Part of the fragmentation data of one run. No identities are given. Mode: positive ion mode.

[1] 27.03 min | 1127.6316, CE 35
[
779.7440(1000),
1093.1117(827),
1098.3361(797),
1109.6614(422),
1110.8499(141)
]

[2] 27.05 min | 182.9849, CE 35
[
141.8737(1000)
]

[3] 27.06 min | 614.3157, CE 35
[
459.3771(1000),
595.8268(969),
593.5333(799),
596.9988(761),
366.2159(602),
569.7488(472),
246.8441(393),
280.9339(322),
594.8493(270),
307.3729(219)
]

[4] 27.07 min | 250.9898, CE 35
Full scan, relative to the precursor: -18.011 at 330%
[
233.1066(1000),
208.9453(642),
209.9191(621),
175.0056(331),
227.8216(184),
234.9893(154),
222.9890(114),
227.0535(112),
207.1187(89),
116.9376(87)
]

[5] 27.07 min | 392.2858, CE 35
[
149.0698(1000),
150.0331(396),
167.8671(268),
167.0324(265),
375.2098(209),
280.0714(185),
350.7906(181),
345.9118(171),
348.7938(141),
374.0686(134)
]

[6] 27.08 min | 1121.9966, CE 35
[
990.0963(1000),
890.0420(548),
878.3214(521),
778.1807(187),
879.2412(160),
891.1798(148),
991.1331(79),
790.0235(69),
870.4907(66),
778.9608(66)
]

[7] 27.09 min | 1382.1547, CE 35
[
1381.4602(1000)
]

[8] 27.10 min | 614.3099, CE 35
[
553.0242(1000),
612.3017(863),
604.9453(700),
570.1331(688),
596.7522(609),
569.0886(493),
573.1899(486),
584.1368(481),
593.9638(451),
590.8572(438)
]

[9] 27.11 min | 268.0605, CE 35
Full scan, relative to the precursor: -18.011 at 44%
[
212.1434(1000),
250.1088(164),
227.0343(128),
244.9411(35),
251.1302(32)
]

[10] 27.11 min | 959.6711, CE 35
[
780.8517(1000),
913.6091(546),
945.3064(534),
944.6846(387),
940.4742(376),
905.5162(283),
344.2337(282),
942.0497(152)
]

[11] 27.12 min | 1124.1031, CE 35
[
991.0808(1000),
1105.5981(586),
778.0369(201),
667.2720(188),
880.0570(141),
992.3794(74),
892.4800(59),
893.3033(38)
]

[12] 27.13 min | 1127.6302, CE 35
[
884.1162(1000)
]

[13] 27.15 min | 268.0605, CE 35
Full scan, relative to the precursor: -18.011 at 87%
[
212.0840(1000),
250.0480(359),
226.9611(328),
244.9529(72),
240.1089(68),
224.9377(51),
110.9990(44),
222.1669(36),
184.1310(32),
166.1517(31)
]

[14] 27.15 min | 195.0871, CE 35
[
138.0829(1000),
177.0192(163),
133.0966(79),
89.0302(49),
151.1231(49),
153.9896(33),
110.0980(24),
124.0001(22),
167.0045(21)
]

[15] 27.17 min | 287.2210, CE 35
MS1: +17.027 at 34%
[
269.1901(1000),
246.0346(541),
225.0146(228),
270.0512(183),
243.1125(177),
188.9451(155),
213.1106(146),
271.0844(137),
111.1301(107),
199.1815(81)
]

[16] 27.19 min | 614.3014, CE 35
[
595.8090(1000),
596.4431(881),
534.3514(321),
539.9423(321),
552.6032(309),
590.1667(272),
599.9598(231),
575.5411(225),
585.6705(198),
468.9496(178)
]

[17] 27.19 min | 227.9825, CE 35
[
186.9583(1000),
210.0295(52)
]

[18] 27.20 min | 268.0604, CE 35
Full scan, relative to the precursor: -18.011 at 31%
[
212.1647(1000),
226.8522(341),
249.8621(222),
252.1378(82),
222.0215(50),
211.1449(32),
252.8644(29),
244.9469(29),
221.0697(29),
223.2577(26)
]

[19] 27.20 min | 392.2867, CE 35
[
148.9925(1000),
150.0910(540),
166.9596(330),
279.0868(307),
280.1489(227),
373.9421(192),
350.6869(181),
168.0615(154),
347.1510(102),
288.0826(74)
]

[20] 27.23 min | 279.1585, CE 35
[
204.8174(1000),
148.9036(257),
237.8840(128),
261.0886(75),
167.0313(61)
]

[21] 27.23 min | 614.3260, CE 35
[
601.7519(1000),
599.4831(849),
596.6536(727),
357.1514(489),
353.4312(450),
586.1649(403),
567.9630(395),
552.8259(372),
317.3527(324),
312.3379(303)
]

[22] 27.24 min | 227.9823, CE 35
[
186.9211(1000),
210.1309(72)
]

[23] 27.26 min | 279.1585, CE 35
[
204.9337(1000),
148.9775(314),
237.8585(220),
166.9796(119),
260.9616(79)
]

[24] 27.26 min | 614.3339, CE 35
[
586.1210(1000),
569.2900(554),
549.4407(540),
597.8094(531),
567.8918(476),
603.4811(406),
175.8305(341),
556.8155(306),
513.3760(265),
577.8638(232)
]

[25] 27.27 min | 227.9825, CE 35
[
186.9356(1000),
209.9973(48),
199.8252(31)
]

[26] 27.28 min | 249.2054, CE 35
[
173.0166(1000),
115.1176(257),
231.0567(175),
175.0002(126),
117.0361(116),
100.8590(74),
203.1788(71),
208.0140(70),
193.1534(68),
221.0395(65)
]

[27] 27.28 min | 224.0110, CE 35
[
182.9917(1000),
207.0225(426),
206.2275(233),
200.9038(230),
153.1013(222),
208.0668(209),
152.0242(150),
177.0141(114),
195.1585(62),
210.2333(60)
]

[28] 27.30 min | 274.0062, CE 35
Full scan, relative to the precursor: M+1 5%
[
232.9866(1000),
256.0738(646),
255.2392(570),
217.2086(188),
203.2479(179),
250.9473(159),
163.2039(145),
259.1010(137),
230.9945(132),
121.0679(110)
]

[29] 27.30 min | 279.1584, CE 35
[
204.8296(1000),
149.0390(267),
237.9754(104),
260.9108(100),
166.8698(87),
223.1437(27),
201.0131(24)
]

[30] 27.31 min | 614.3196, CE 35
[
595.6802(1000),
603.1023(699),
596.4263(611),
608.9348(576),
589.0149(516),
586.0051(442),
597.5381(298),
610.2291(265),
578.1962(254),
552.0732(237)
]

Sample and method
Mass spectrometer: LTQ-FT (Thermo Fisher Scientific)
Run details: blank or medium control
Dataset: LC-MS analysis of parsley
Accession: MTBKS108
